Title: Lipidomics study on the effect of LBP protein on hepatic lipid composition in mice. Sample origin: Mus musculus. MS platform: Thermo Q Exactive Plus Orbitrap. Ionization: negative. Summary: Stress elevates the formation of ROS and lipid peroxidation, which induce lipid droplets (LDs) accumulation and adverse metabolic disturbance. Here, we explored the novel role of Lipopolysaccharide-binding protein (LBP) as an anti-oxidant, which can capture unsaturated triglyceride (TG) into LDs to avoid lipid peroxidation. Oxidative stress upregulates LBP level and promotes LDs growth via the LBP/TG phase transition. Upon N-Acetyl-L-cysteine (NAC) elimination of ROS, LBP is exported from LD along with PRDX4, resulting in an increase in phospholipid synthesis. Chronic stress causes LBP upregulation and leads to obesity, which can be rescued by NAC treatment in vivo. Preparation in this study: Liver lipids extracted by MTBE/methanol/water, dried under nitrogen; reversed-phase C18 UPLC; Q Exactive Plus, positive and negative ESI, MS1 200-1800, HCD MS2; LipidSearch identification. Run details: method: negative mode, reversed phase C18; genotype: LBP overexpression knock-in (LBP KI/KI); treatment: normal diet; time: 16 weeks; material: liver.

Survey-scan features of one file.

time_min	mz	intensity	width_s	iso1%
18.57	499.8275	6.4e4	102	-
18.59	255.8203	2.6e5	105	-
18.59	202.9379	9.0e4	170	-
18.59	349.7524	6.2e4	56	-
18.59	518.1825	4.3e4	25	-
18.59	200.9382	4.1e4	114	-
18.61	257.8172	2.4e5	106	-
18.61	218.8152	7.2e4	59	-
18.61	278.8274	5.9e4	152	-
18.61	438.8147	4.5e4	50	-
18.61	381.0627	4.1e4	82	-
18.66	271.1533	4.0e4	146	-
18.66	377.6845	3.9e4	14	-
18.68	348.8761	6.9e4	48	-
18.68	536.2438	5.3e4	148	-
18.70	383.6737	6.3e4	59	-
18.70	324.1075	4.9e4	43	-
18.73	254.7728	2.1e5	128	-
18.73	522.1920	1.3e5	188	-
18.73	347.7554	6.6e4	64	-
18.73	498.0965	5.0e4	67	-
18.73	469.6193	4.3e4	23	-
18.73	269.8393	3.9e4	27	-
18.75	699.4740	9.5e4	141	-
18.75	266.9665	6.7e4	143	-
18.75	282.2500	4.3e4	88	-
18.77	505.3293	2.1e5	163	-
18.77	261.8906	1.9e5	137	-
18.77	586.0383	1.7e5	68	-
18.77	457.3143	1.1e5	238	31
18.77	291.7387	1.1e5	61	-
18.77	517.1085	5.8e4	90	-
18.77	233.9128	5.5e4	136	-
18.77	594.1640	5.3e4	120	-
18.77	249.1477	4.1e4	213	-
18.79	497.1022	6.6e4	69	-
18.79	588.0343	5.3e4	52	-
18.79	1092.2982	4.3e4	98	-
18.79	472.9974	4.1e4	50	-
18.82	584.0415	1.8e5	95	-
18.82	346.8796	1.7e5	91	-
18.82	354.9115	8.4e4	139	-
18.82	323.8510	6.6e4	118	-
18.82	608.1897	5.9e4	79	-
18.82	391.7993	5.2e4	91	-
18.82	246.8525	3.9e4	73	-
18.84	311.8254	9.7e4	107	-
18.84	281.9481	7.6e4	174	-
18.84	275.1482	4.7e4	382	-
18.84	308.9059	4.5e4	136	-
18.84	528.2116	4.2e4	84	-
18.84	346.7079	4.1e4	34	-
18.86	263.8876	1.2e5	129	-
18.86	215.0236	8.3e4	47	-
18.86	214.9879	7.1e4	8	-
18.86	406.8148	4.3e4	60	-
18.86	284.1929	4.2e4	91	-
18.88	298.8526	2.1e5	149	-
18.88	325.1012	9.1e4	143	-
18.88	436.8177	7.6e4	77	-
18.88	271.1896	6.5e4	20	-
18.88	389.8023	6.2e4	39	-
18.88	596.1611	5.4e4	129	-
18.88	366.9030	4.8e4	145	-
18.88	535.1549	4.8e4	19	-
18.88	470.1249	4.2e4	111	-
18.91	496.0993	2.4e5	90	-
18.91	344.8827	1.6e5	90	-
18.91	486.3487	7.2e4	215	-
18.91	356.9084	6.9e4	136	-
18.91	515.1119	6.4e4	99	-
18.91	485.8144	5.0e4	118	-
18.91	324.2521	4.2e4	52	-
18.93	203.9391	6.3e4	198	-
18.93	242.8204	5.6e4	145	-
18.93	334.9535	5.1e4	68	-
18.95	490.1097	5.4e4	86	-
18.95	360.7342	3.9e4	20	-
18.97	201.8002	6.9e4	52	-
18.97	352.8512	6.9e4	106	-
18.97	214.9923	6.6e4	135	-
18.97	214.9528	5.3e4	34	-
18.97	537.1525	4.4e4	60	-
19.00	223.8839	6.8e4	121	-
19.00	223.9763	6.5e4	215	-
19.00	312.8685	4.7e4	49	-
19.00	243.0856	4.5e4	318	-
19.00	327.2519	4.1e4	130	-
19.00	301.5433	4.0e4	13	-
19.02	325.1821	5.5e4	122	-
19.04	247.9810	1.2e5	205	-
19.04	506.1281	8.5e4	65	-
19.04	606.1919	7.0e4	35	-
19.04	538.1471	4.9e4	48	-
19.04	388.9267	4.7e4	31	-
19.04	418.0689	4.5e4	49	-
19.04	405.2654	4.2e4	34	-
19.04	496.7515	4.1e4	125	-
19.04	517.7970	4.0e4	9	-
19.04	349.9426	3.9e4	110	-
